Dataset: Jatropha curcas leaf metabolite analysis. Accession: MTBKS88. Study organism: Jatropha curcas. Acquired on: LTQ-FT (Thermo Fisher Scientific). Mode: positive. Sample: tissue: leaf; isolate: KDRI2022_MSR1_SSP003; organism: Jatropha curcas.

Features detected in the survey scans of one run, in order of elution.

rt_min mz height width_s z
24.07 667.108 4.6e3 19 -
24.07 405.458 4.1e3 35 -
24.07 585.148 3.5e3 19 -
24.07 292.088 2.8e3 17 -
24.11 271.188 2.1e4 39 -
24.11 236.185 9.8e3 19 -
24.11 491.336 6.3e3 19 -
24.15 291.577 1.1e4 21 -
24.18 291.080 1.5e4 14 1
24.18 455.099 7.7e3 8 -
24.22 355.102 1.7e4 8 -
24.22 291.084 1.2e4 14 1
24.22 351.087 7.9e3 8 -
24.22 553.930 4.8e3 17 -
24.22 298.189 4.4e3 42 -
24.25 377.085 1.2e4 10 -
24.25 381.035 1.1e4 11 -
24.25 309.004 7.7e3 19 -
24.25 372.129 5.9e3 8 -
24.25 291.089 5.6e3 13 -
24.25 311.001 5.6e3 11 -
24.25 266.233 4.5e3 19 -
24.25 247.074 4.3e3 10 -
24.25 249.202 3.7e3 40 -
24.25 377.075 2.9e3 13 -
24.25 553.589 2.7e3 19 -
24.29 491.336 7.9e3 13 -
24.29 249.206 7.0e3 56 -
24.29 405.208 6.4e3 19 2
24.29 812.422 3.8e3 25 -
24.34 415.198 5.6e3 18 -
24.34 415.449 5.4e3 14 -
24.37 867.197 2.8e3 8 -
24.39 311.995 1.9e4 13 1
24.39 304.641 1.2e4 37 -
24.39 381.036 1.0e4 13 -
24.39 867.215 8.6e3 9 1
24.39 541.281 4.7e3 21 -
24.39 609.305 3.8e3 15 -
24.42 304.634 9.3e3 36 -
24.42 818.914 3.5e3 24 -
24.45 551.352 5.4e3 15 -
24.45 311.001 5.4e3 8 -
24.45 296.971 3.6e3 15 -
24.45 553.240 2.6e3 29 -
24.47 743.033 3.2e3 53 -
24.50 611.278 3.4e3 32 -
24.53 818.984 1.1e4 76 1
24.53 540.947 1.0e4 16 -
24.53 822.410 6.4e3 10 -
24.53 349.090 6.3e3 8 -
24.53 405.196 6.2e3 26 2
24.53 249.207 5.9e3 8 -
24.53 405.459 5.4e3 36 -
24.53 570.827 5.4e3 28 -
24.53 272.191 4.3e3 43 -
24.53 832.398 3.5e3 13 -
24.53 562.342 3.0e3 15 -
24.53 203.096 3.0e3 18 3
24.53 376.022 2.8e3 37 -
24.53 822.910 2.7e3 18 -
24.56 304.643 9.7e3 8 -
24.56 950.367 9.3e3 21 -
24.56 812.992 9.2e3 45 -
24.56 304.634 8.4e3 14 -
24.56 470.357 6.6e3 27 -
24.56 631.263 6.5e3 16 -
24.56 405.208 6.4e3 13 -
24.56 612.209 6.4e3 18 -
24.56 382.029 5.1e3 21 -
24.56 266.233 5.1e3 13 -
24.56 405.447 4.8e3 44 -
24.56 821.362 3.4e3 55 -
24.58 309.004 5.9e3 19 -
24.58 818.968 3.4e3 14 -
24.58 611.263 2.7e3 98 -
24.64 951.370 3.5e3 15 -
24.64 356.909 2.8e3 19 -
24.66 816.970 5.8e3 48 -
24.66 359.747 3.9e3 29 -
24.66 812.976 2.7e3 38 -
24.69 311.001 5.5e3 9 -
24.69 305.136 5.4e3 6 -
24.69 236.182 4.9e3 14 -
24.71 553.930 5.9e3 34 -
24.71 820.980 4.0e3 30 -
24.71 298.189 3.4e3 35 -
24.74 843.455 5.3e3 22 -
24.74 609.304 4.2e3 27 -
24.74 770.301 3.2e3 13 -
24.74 609.238 2.7e3 14 -
24.80 608.275 3.8e3 29 -
24.80 818.967 2.6e3 8 -
24.85 818.414 4.7e3 26 -
24.93 821.909 1.4e4 68 -
24.93 381.036 1.0e4 21 -
24.93 304.634 8.9e3 18 -
24.93 249.206 8.1e3 55 -
24.93 817.990 7.9e3 69 -
24.93 309.004 7.4e3 24 -
24.93 305.136 6.8e3 27 -
24.93 405.208 6.5e3 22 -
24.93 405.196 5.8e3 46 -
24.93 816.942 5.8e3 50 -
24.93 405.459 4.9e3 11 -
24.93 814.945 4.7e3 58 -
24.93 311.988 4.1e3 72 -
24.93 539.547 3.3e3 30 -
24.93 818.939 3.2e3 121 -
24.93 359.755 3.2e3 32 -
24.93 742.699 3.1e3 16 -
24.93 405.214 2.7e3 133 -
24.96 271.188 1.9e4 59 -
24.96 491.336 7.7e3 29 -
24.96 470.357 7.3e3 16 -
24.96 814.973 5.0e3 50 1
24.96 832.397 4.8e3 10 -
24.96 405.447 3.9e3 10 -
24.96 607.256 3.9e3 10 -
24.96 813.996 3.6e3 10 -
24.98 579.150 6.1e3 11 -
25.01 415.198 6.1e3 37 -
25.01 296.971 3.0e3 74 -
25.01 632.267 2.9e3 24 -
25.03 229.141 2.9e3 19 -
25.06 379.039 2.0e4 7 -
25.06 567.171 3.3e3 13 -
25.09 635.159 4.0e3 11 -
25.09 607.241 2.8e3 50 -
25.09 589.153 2.7e3 11 -
25.12 539.638 2.8e3 22 -
25.17 553.930 4.5e3 19 -
25.19 379.039 1.7e4 8 -
25.22 437.139 5.3e3 11 -
25.22 541.281 3.9e3 26 -
25.25 437.131 5.5e3 10 -
25.25 527.114 4.2e3 8 -
25.25 589.084 3.2e3 10 -
25.25 299.589 2.8e3 8 -
25.25 540.606 2.6e3 16 -
25.27 304.641 8.9e3 37 -
25.27 595.166 6.8e3 10 -
25.27 405.447 4.6e3 24 -
25.27 521.097 4.6e3 10 -
25.27 311.001 4.4e3 6 -
25.27 617.148 3.6e3 8 -
25.27 829.389 3.1e3 14 -
25.27 492.340 2.7e3 18 -
25.30 465.103 4.4e3 10 -
25.33 469.354 2.0e4 35 -
25.33 304.634 8.3e3 27 -
25.33 405.208 6.5e3 19 2
25.33 405.459 5.0e3 18 -
25.35 311.001 4.8e3 6 -
25.35 832.397 3.4e3 16 -
25.35 1118.640 3.0e3 75 -
25.35 611.215 2.9e3 26 -
25.35 203.096 2.7e3 27 -
25.35 308.997 2.7e3 13 -
25.38 269.809 3.9e3 24 -
25.38 822.395 3.0e3 11 -
25.41 415.449 4.6e3 34 -
25.43 304.634 1.0e4 32 -
25.43 540.947 9.7e3 59 3
25.46 470.357 5.9e3 19 -
25.46 641.272 3.3e3 26 -
25.49 304.641 9.2e3 21 -
25.52 266.233 4.2e3 22 -
25.52 742.698 2.9e3 10 -
25.57 415.198 5.2e3 21 -
25.60 603.122 4.3e3 14 -
25.62 581.128 2.1e4 13 1
25.62 553.262 1.7e4 30 -
25.62 665.103 1.1e4 13 1
25.62 603.108 1.1e4 11 1
25.62 290.575 8.7e3 13 -
25.62 351.079 7.1e3 8 -
25.62 290.569 6.3e3 13 -
25.62 405.198 6.1e3 10 -
25.62 405.447 5.4e3 13 -
25.62 625.115 5.0e3 10 -
25.62 229.141 3.3e3 34 -
25.62 301.566 3.1e3 10 -
25.62 290.578 3.0e3 10 -
25.62 301.560 2.9e3 10 -
25.65 581.141 1.5e4 13 1
25.65 812.420 4.3e3 22 -
25.68 821.893 3.8e3 49 -
25.70 305.136 6.3e3 32 -
25.70 305.140 3.5e3 13 -
25.70 235.000 3.1e3 21 -
25.73 405.459 5.8e3 29 -
25.73 541.281 3.9e3 17 -
25.73 298.189 2.8e3 22 -
25.78 406.244 5.3e3 8 -
25.78 380.042 3.1e3 24 -
25.78 359.748 2.7e3 37 -
25.81 469.354 2.1e4 16 1
25.81 607.266 1.5e4 173 -
25.81 411.199 1.5e4 6 -
